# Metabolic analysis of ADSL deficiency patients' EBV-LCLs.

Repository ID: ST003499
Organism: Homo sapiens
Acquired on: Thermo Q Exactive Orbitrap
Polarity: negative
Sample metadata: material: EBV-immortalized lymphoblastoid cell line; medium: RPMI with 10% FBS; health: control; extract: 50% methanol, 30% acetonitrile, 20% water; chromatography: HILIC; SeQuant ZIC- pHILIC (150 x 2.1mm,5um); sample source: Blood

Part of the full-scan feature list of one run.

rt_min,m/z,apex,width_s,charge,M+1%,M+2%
1.28,323.170,6.7e4,6,-,-,-
1.28,739.512,6.6e4,8,-,-,-
1.30,774.545,6.5e5,15,-,-,-
1.30,722.515,6.0e5,19,1,49,16
1.30,397.227,5.6e5,10,1,17,-
1.30,772.530,4.8e5,12,-,-,-
1.30,764.523,4.7e5,15,1,46,-
1.30,750.546,3.7e5,16,1,46,-
1.30,313.079,3.6e5,12,-,-,-
1.30,291.201,3.6e5,10,-,-,-
1.30,767.542,3.1e5,8,-,-,-
1.30,716.525,2.6e5,23,-,-,-
1.30,441.253,2.6e5,10,-,-,-
1.30,788.519,2.6e5,11,-,-,-
1.30,327.149,1.6e5,10,-,-,-
1.30,96.959,1.5e5,10,-,-,-
1.30,740.525,1.4e5,14,-,-,-
1.30,333.208,1.3e5,10,-,-,-
1.30,388.253,1.2e5,8,-,-,-
1.30,854.593,1.1e5,23,-,-,-
1.30,373.169,1.0e5,9,-,-,-
1.30,319.232,9.8e4,9,-,-,-
1.30,688.494,7.3e4,9,-,-,-
1.30,557.338,6.4e4,9,-,-,-
1.32,742.541,5.4e5,19,1,47,-
1.32,321.221,3.5e5,9,-,-,-
1.32,894.589,3.1e5,20,1,57,-
1.32,896.604,2.6e5,17,1,58,-
1.32,269.249,2.0e5,11,-,-,-
1.32,279.127,1.7e5,6,-,-,-
1.32,322.166,1.2e5,10,-,-,-
1.32,387.185,1.2e5,10,-,-,-
1.32,355.322,1.1e5,10,-,-,-
1.32,307.265,1.0e5,9,-,-,-
1.32,720.496,9.1e4,11,-,-,-
1.34,640.401,5.9e5,9,1,40,-
1.34,842.557,4.9e5,14,1,41,-
1.34,866.557,3.4e5,15,1,52,-
1.34,251.096,2.5e5,7,-,-,-
1.34,776.556,2.5e5,17,-,-,-
1.34,832.572,2.4e5,19,1,52,-
1.34,209.086,2.3e5,7,-,-,-
1.34,281.143,2.2e5,5,-,-,-
1.34,892.573,2.1e5,18,1,60,-
1.34,248.080,2.1e5,10,-,-,-
1.34,714.510,1.8e5,11,1,31,-
1.34,299.259,1.7e5,9,-,-,-
1.34,807.561,1.7e5,20,-,-,-
1.34,297.244,1.7e5,14,-,-,-
1.34,816.541,1.7e5,16,1,67,-
1.34,536.506,1.5e5,9,-,-,-
1.34,471.174,1.4e5,10,-,-,-
1.34,699.499,1.2e5,21,-,-,-
1.34,534.490,1.1e5,15,-,-,-
1.34,267.233,9.7e4,9,-,-,-
1.34,96.960,8.9e4,12,-,-,-
1.34,359.208,8.8e4,11,-,-,-
1.34,311.296,8.4e4,9,-,-,-
1.34,91.179,7.3e4,7,-,-,-
1.37,766.528,7.9e5,15,-,-,-
1.37,844.573,6.9e5,15,1,44,-
1.37,868.573,5.6e5,19,1,53,-
1.37,870.589,5.5e5,23,1,51,-
1.37,241.218,4.7e5,10,1,15,-
1.37,872.604,4.7e5,23,1,53,-
1.37,271.228,2.9e5,10,-,-,-
1.37,804.578,2.7e5,20,1,49,-
1.37,834.588,2.5e5,21,1,41,-
1.37,311.100,2.1e5,10,-,-,-
1.37,789.524,1.9e5,7,-,-,-
1.37,279.233,1.7e5,18,-,-,-
1.37,778.562,1.5e5,11,-,-,-
1.37,673.483,1.5e5,23,-,-,-
1.37,717.528,1.4e5,17,-,-,-
1.37,130.931,1.3e5,90,-,-,-
1.37,327.234,1.2e5,9,-,-,-
1.37,852.576,1.1e5,19,-,-,-
1.37,661.401,1.0e5,9,-,-,-
1.37,668.432,1.0e5,9,-,-,-
1.37,828.578,9.2e4,20,-,-,-
1.37,307.157,7.6e4,6,-,-,-
1.37,802.564,7.6e4,14,-,-,-
1.37,840.541,7.2e4,11,-,-,-
1.37,251.148,7.0e4,23,-,-,-
1.37,91.177,6.7e4,7,-,-,-
1.39,236.106,3.2e5,9,-,-,-
1.39,279.161,2.7e5,9,-,-,-
1.39,213.186,2.2e5,11,-,-,-
1.39,599.321,2.2e5,14,-,-,-
1.39,327.181,1.7e5,20,-,-,-
1.39,269.212,1.5e5,12,-,-,-
1.39,830.593,1.5e5,18,-,-,-
1.39,860.605,1.2e5,21,-,-,-
1.39,291.161,1.1e5,14,-,-,-
1.39,806.593,1.1e5,20,-,-,-
1.39,780.541,1.0e5,19,-,-,-
1.39,341.197,9.9e4,17,-,-,-
1.39,736.533,8.9e4,15,-,-,-
1.39,285.207,8.3e4,18,-,-,-
1.39,255.160,8.2e4,12,-,-,-
1.39,804.542,8.1e4,16,-,-,-
1.39,524.300,8.0e4,7,-,-,-
1.39,858.588,7.1e4,10,-,-,-
1.39,311.223,6.8e4,12,-,-,-
1.39,373.046,6.3e4,8,-,-,-
1.39,832.610,6.2e4,12,-,-,-
1.39,124.002,6.2e4,31,-,-,-
1.41,436.246,8.7e5,12,1,23,-
1.41,239.060,7.2e5,19,-,-,-
1.41,253.145,5.4e5,10,1,16,-
1.41,806.557,3.3e5,21,-,-,-
1.41,221.155,2.9e5,11,-,-,-
1.41,223.029,2.3e5,20,-,-,-
1.41,269.140,2.2e5,14,-,-,-
1.41,239.130,1.7e5,28,-,-,-
1.41,388.156,1.7e5,15,-,-,-
1.41,207.139,1.5e5,11,-,-,-
1.41,241.145,1.3e5,25,-,-,-
1.41,114.936,1.2e5,92,-,-,-
1.41,313.239,1.1e5,10,-,-,-
1.41,326.307,9.3e4,12,-,-,-
1.41,305.176,8.9e4,28,-,-,-
1.41,427.147,7.5e4,10,-,-,-
1.41,324.291,7.5e4,6,-,-,-
1.41,291.124,7.1e4,12,-,-,-
1.41,137.024,6.9e4,9,-,-,-
1.41,183.139,6.8e4,11,-,-,-
1.43,431.221,4.4e5,15,1,23,34
1.43,311.187,4.4e5,7,-,-,-
1.43,193.100,3.7e5,7,-,-,-
1.43,329.234,1.7e5,10,-,-,-
1.43,315.255,1.4e5,7,-,-,-
1.43,325.166,1.1e5,7,-,-,-
1.43,217.145,1.0e5,6,-,-,-
1.43,240.059,9.1e4,16,-,-,-
1.43,295.156,7.2e4,5,-,-,-
1.43,179.056,6.7e4,13,-,-,-
1.43,256.192,6.0e4,9,-,-,-
1.45,458.240,5.1e5,18,1,23,-
1.45,163.062,2.9e5,40,-,-,-
1.45,205.160,2.8e5,19,-,-,-
1.45,211.134,2.6e5,16,-,-,-
1.45,393.229,2.6e5,14,-,-,-
1.45,498.290,1.9e5,9,-,-,-
1.45,209.095,1.6e5,6,-,-,-
1.45,761.548,1.5e5,16,1,63,-
1.45,287.223,9.4e4,9,-,-,-
1.45,738.495,8.9e4,11,-,-,-
1.45,645.451,8.2e4,20,-,-,-
1.45,616.472,7.8e4,13,-,-,-
1.45,209.155,7.7e4,6,-,-,-
1.45,299.187,7.6e4,9,-,-,-
1.45,427.235,7.5e4,6,-,-,-
1.45,522.285,6.4e4,7,-,-,-
1.47,123.902,9.0e5,45,-,-,-
1.47,135.066,1.8e5,10,-,-,-
1.47,411.240,1.1e5,10,-,-,-
1.47,462.299,1.1e5,11,-,-,-
1.47,213.150,1.1e5,13,-,-,-
1.47,492.347,1.0e5,10,-,-,-
1.47,417.227,9.3e4,13,-,-,-
1.47,229.145,7.7e4,9,-,-,-
1.47,299.027,6.4e4,9,-,-,-
1.47,779.566,5.9e4,14,-,-,-
1.49,480.310,4.5e5,14,1,30,-
1.49,125.900,3.2e5,16,-,-,-
1.49,464.315,2.9e5,13,1,32,-
1.49,273.135,2.1e5,15,-,-,-
1.49,729.344,1.6e5,8,1,48,-
1.49,735.532,1.5e5,18,-,-,-
1.49,267.124,8.8e4,21,-,-,-
1.49,165.092,8.2e4,10,-,-,-
1.49,267.161,5.9e4,13,-,-,-
1.51,584.358,3.4e5,11,1,29,-
1.51,582.342,3.1e5,11,1,36,-
1.51,339.182,1.6e5,11,-,-,-
1.51,273.098,1.6e5,15,-,-,-
1.51,185.118,1.5e5,18,-,-,-
1.51,343.213,8.4e4,6,-,-,-
1.51,169.123,7.9e4,11,-,-,-
1.51,209.118,7.8e4,6,-,-,-
1.51,417.075,7.5e4,5,-,-,-
1.51,139.076,7.3e4,35,-,-,-
1.51,331.176,7.1e4,9,-,-,-
1.51,208.098,6.0e4,33,-,-,-
1.53,556.326,4.7e5,11,1,33,-
1.53,436.284,3.6e5,11,1,23,-
1.53,221.118,3.1e5,11,-,-,-
1.53,307.167,1.9e5,33,-,-,-
1.53,478.295,1.9e5,11,-,-,-
1.53,448.308,1.8e5,8,-,-,-
1.53,211.098,1.5e5,15,-,-,-
1.53,452.279,1.1e5,11,-,-,-
1.53,153.092,1.1e5,30,-,-,-
1.53,167.038,1.1e5,13,-,-,-
1.53,323.234,7.4e4,5,-,-,-
1.53,494.326,6.8e4,6,-,-,-
1.53,171.031,6.4e4,9,-,-,-
1.55,166.040,1.1e5,26,-,-,-
1.55,243.172,1.0e5,5,-,-,-
1.55,225.113,8.8e4,26,-,-,-
1.55,193.087,8.6e4,6,-,-,-
1.55,309.219,7.7e4,5,-,-,-
1.57,317.161,1.1e5,10,-,-,-
1.57,329.161,1.1e5,15,-,-,-
1.57,219.184,1.0e5,18,-,-,-
1.57,237.114,7.7e4,11,-,-,-
1.57,195.103,7.3e4,11,-,-,-
1.57,93.018,7.3e4,43,-,-,-
1.59,129.092,8.8e5,156,1,9,-
1.59,171.103,7.8e5,9,-,-,-
1.59,381.204,1.8e5,30,-,-,-
1.59,341.281,1.4e5,5,-,-,-
1.59,239.093,1.4e5,16,-,-,-
1.59,219.164,1.3e5,92,-,-,-
1.59,219.186,1.1e5,35,-,-,-
1.59,353.161,7.0e4,8,-,-,-
1.59,223.098,6.4e4,13,-,-,-
1.62,215.093,6.2e5,8,-,-,-
1.62,125.900,2.7e5,5,-,-,-
1.62,241.108,1.9e5,13,-,-,-
1.62,187.007,1.8e5,8,-,-,-
1.62,285.135,1.5e5,20,-,-,-
1.62,183.103,1.3e5,11,-,-,-
1.62,386.183,9.2e4,21,-,-,-
1.62,271.155,7.9e4,19,-,-,-
1.62,341.161,7.7e4,19,-,-,-
1.62,245.140,7.7e4,9,-,-,-
1.62,254.104,7.0e4,18,-,-,-
1.64,185.082,4.2e5,11,-,-,-
1.64,213.077,3.2e5,9,-,-,-
1.64,227.093,2.5e5,14,-,-,-
1.64,271.119,2.3e5,14,-,-,-
1.64,155.071,2.3e5,19,-,-,-
1.64,259.119,2.2e5,13,-,-,-
1.64,257.103,2.2e5,11,-,-,-
1.64,226.109,2.2e5,6,-,-,-
1.64,287.114,2.0e5,6,-,-,-
1.64,229.108,1.9e5,13,-,-,-
1.64,243.124,1.9e5,25,-,-,-
1.64,227.129,1.9e5,18,-,-,-
1.64,199.098,1.7e5,20,-,-,-
1.64,255.088,1.7e5,11,-,-,-
1.64,217.108,1.7e5,6,-,-,-
1.64,187.098,1.7e5,10,-,-,-
1.64,269.103,1.7e5,16,-,-,-
1.64,283.119,1.6e5,16,-,-,-
1.64,197.082,1.6e5,14,-,-,-
1.64,283.156,1.5e5,9,-,-,-
1.64,223.109,1.5e5,8,-,-,-
1.64,127.897,1.4e5,48,-,-,-
1.64,225.077,1.4e5,14,-,-,-
1.64,313.130,1.3e5,16,-,-,-
1.64,241.072,1.3e5,13,-,-,-
1.64,315.145,1.3e5,18,-,-,-
1.64,299.150,1.3e5,26,-,-,-
1.64,316.141,1.3e5,6,-,-,-
1.64,289.130,1.3e5,16,-,-,-
1.64,297.135,1.3e5,23,-,-,-
1.64,211.061,1.2e5,9,-,-,-
1.64,257.140,1.2e5,20,-,-,-
1.64,275.114,1.1e5,6,-,-,-
1.64,285.098,1.1e5,18,-,-,-
1.64,277.130,1.1e5,5,-,-,-
1.64,152.072,1.1e5,19,-,-,-
1.64,255.124,1.1e5,21,-,-,-
1.64,181.087,1.0e5,15,-,-,-
1.64,141.056,1.0e5,28,-,-,-
1.64,331.141,1.0e5,14,-,-,-
1.64,173.118,1.0e5,21,-,-,-
1.64,167.071,9.8e4,21,-,-,-
1.64,317.125,9.6e4,10,-,-,-
1.64,325.166,9.5e4,6,-,-,-
1.64,151.076,9.5e4,24,-,-,-
1.64,303.233,9.3e4,30,-,-,-
1.64,287.150,9.0e4,9,-,-,-
1.64,355.141,9.0e4,6,-,-,-
1.64,253.108,8.9e4,16,-,-,-
1.64,125.061,8.7e4,25,-,-,-
1.64,254.698,8.7e4,6,-,-,-
1.64,355.177,8.6e4,11,-,-,-
1.64,159.103,7.9e4,25,-,-,-
1.64,209.082,7.7e4,22,-,-,-
1.64,257.176,7.5e4,10,-,-,-
1.64,343.140,7.1e4,6,-,-,-
1.64,345.156,6.8e4,10,-,-,-
1.64,212.093,6.7e4,14,-,-,-
1.64,221.082,6.7e4,8,-,-,-
1.64,189.113,6.6e4,6,-,-,-
1.64,281.103,6.1e4,8,-,-,-
1.66,201.077,6.2e5,8,-,-,-
1.66,186.114,4.9e5,5,-,-,-
1.66,143.916,4.8e5,31,-,-,-
1.66,245.103,4.8e5,6,-,-,-
1.66,178.051,4.7e5,6,-,-,-
1.66,156.067,4.6e5,9,-,-,-
1.66,188.093,4.3e5,14,-,-,-
1.66,231.088,3.3e5,6,-,-,-
1.66,157.051,3.3e5,18,-,-,-
1.66,199.061,3.0e5,6,-,-,-
1.66,187.061,2.8e5,15,-,-,-
1.66,170.082,2.7e5,8,-,-,-
1.66,243.088,2.7e5,15,-,-,-
1.66,158.082,2.2e5,5,-,-,-
1.66,233.103,2.1e5,8,-,-,-
1.66,253.218,2.1e5,73,-,-,-
1.66,242.104,1.9e5,15,-,-,-
1.66,215.056,1.9e5,20,-,-,-
1.66,229.072,1.9e5,24,-,-,-
1.66,203.093,1.8e5,6,-,-,-
1.66,217.072,1.7e5,9,-,-,-
1.66,311.114,1.7e5,9,-,-,-
1.66,142.051,1.7e5,53,-,-,-
1.66,259.083,1.6e5,8,-,-,-
1.66,301.130,1.6e5,10,-,-,-
1.66,247.119,1.5e5,6,-,-,-
1.66,199.007,1.5e5,6,-,-,-
1.66,185.046,1.4e5,18,-,-,-
1.66,173.082,1.4e5,13,-,-,-
1.66,219.088,1.3e5,10,-,-,-
1.66,299.114,1.3e5,18,-,-,-
1.66,245.067,1.2e5,5,-,-,-
1.66,215.129,1.2e5,5,-,-,-
1.66,224.093,1.1e5,14,-,-,-
1.66,329.125,1.1e5,10,-,-,-
1.66,240.124,1.1e5,11,-,-,-
1.66,183.066,1.1e5,8,-,-,-
1.66,198.077,1.0e5,6,-,-,-
1.66,181.062,9.7e4,5,-,-,-
1.66,117.929,9.5e4,45,-,-,-
1.66,169.051,9.3e4,14,-,-,-
1.66,153.056,8.0e4,13,-,-,-
1.66,271.083,7.6e4,13,-,-,-
1.66,168.067,7.2e4,6,-,-,-
1.66,297.098,7.1e4,13,-,-,-
1.66,123.045,7.0e4,29,-,-,-
1.66,282.099,6.9e4,8,-,-,-
1.66,315.109,6.9e4,8,-,-,-
1.66,197.093,6.5e4,9,-,-,-
1.66,139.040,5.9e4,25,-,-,-
1.68,176.039,6.7e5,6,-,-,-
1.68,140.072,5.3e5,20,-,-,-
1.68,307.112,2.5e5,6,-,-,-
1.68,247.083,2.3e5,9,-,-,-
1.68,189.077,1.8e5,18,-,-,-
1.68,310.130,1.6e5,9,-,-,-
1.68,207.088,1.5e5,13,-,-,-
1.68,240.088,1.1e5,16,-,-,-
1.68,203.056,1.1e5,19,-,-,-
1.68,172.098,1.0e5,6,-,-,-
1.68,186.077,9.8e4,14,-,-,-
1.68,216.088,6.5e4,18,-,-,-
1.68,144.916,5.9e4,22,-,-,-
1.70,147.030,3.9e5,18,-,-,-
1.70,184.062,3.3e5,24,-,-,-
1.70,244.119,2.8e5,15,-,-,-
1.70,175.061,2.8e5,19,-,-,-
1.70,164.035,2.6e5,32,-,-,-
1.70,99.926,1.4e5,30,-,-,-
1.70,94.993,1.1e5,15,-,-,-
1.70,205.072,8.5e4,16,-,-,-
1.70,277.109,6.0e4,6,-,-,-
1.72,165.019,5.9e5,42,-,-,-
1.72,90.971,5.2e5,25,-,-,-
1.72,161.046,2.4e5,23,-,-,-
1.72,191.083,1.0e5,8,-,-,-
1.72,189.041,7.2e4,22,-,-,-
1.72,218.067,7.2e4,15,-,-,-
1.74,193.072,2.8e5,20,-,-,-
1.74,281.099,2.6e5,10,-,-,-
1.74,219.186,1.0e5,18,-,-,-
1.74,144.067,1.0e5,38,-,-,-
1.74,147.066,6.5e4,19,-,-,-
1.76,102.056,8.6e5,22,1,5,-
1.76,437.215,1.3e5,6,-,-,-
1.76,134.865,1.2e5,24,-,-,-
1.76,118.051,1.2e5,23,-,-,-
1.76,116.035,8.3e4,28,-,-,-
1.76,220.083,7.9e4,23,-,-,-
1.76,174.077,7.4e4,19,-,-,-
1.76,146.082,7.4e4,8,-,-,-
1.81,89.025,7.6e5,60,-,-,-
1.81,179.056,9.4e4,27,-,-,-
1.81,99.009,8.0e4,34,-,-,-
1.81,205.832,7.9e4,9,-,-,-
1.81,203.834,6.8e4,19,-,-,-
1.81,214.833,6.8e4,13,-,-,-
1.81,212.835,6.4e4,14,-,-,-
1.83,194.869,8.8e4,34,-,-,-
1.83,222.765,8.0e4,18,-,-,-
1.83,343.064,6.6e4,14,-,-,-
1.83,136.863,6.2e4,18,-,-,-
1.83,224.763,6.0e4,14,-,-,-
1.85,125.900,2.4e5,9,-,-,-
1.85,83.036,6.8e4,20,-,-,-
1.87,76.970,2.9e5,42,-,-,-
1.87,156.943,1.2e5,23,-,-,-
1.89,170.997,6.5e5,48,-,-,-
1.89,190.072,1.0e5,20,-,-,-
1.89,437.241,8.4e4,20,-,-,-
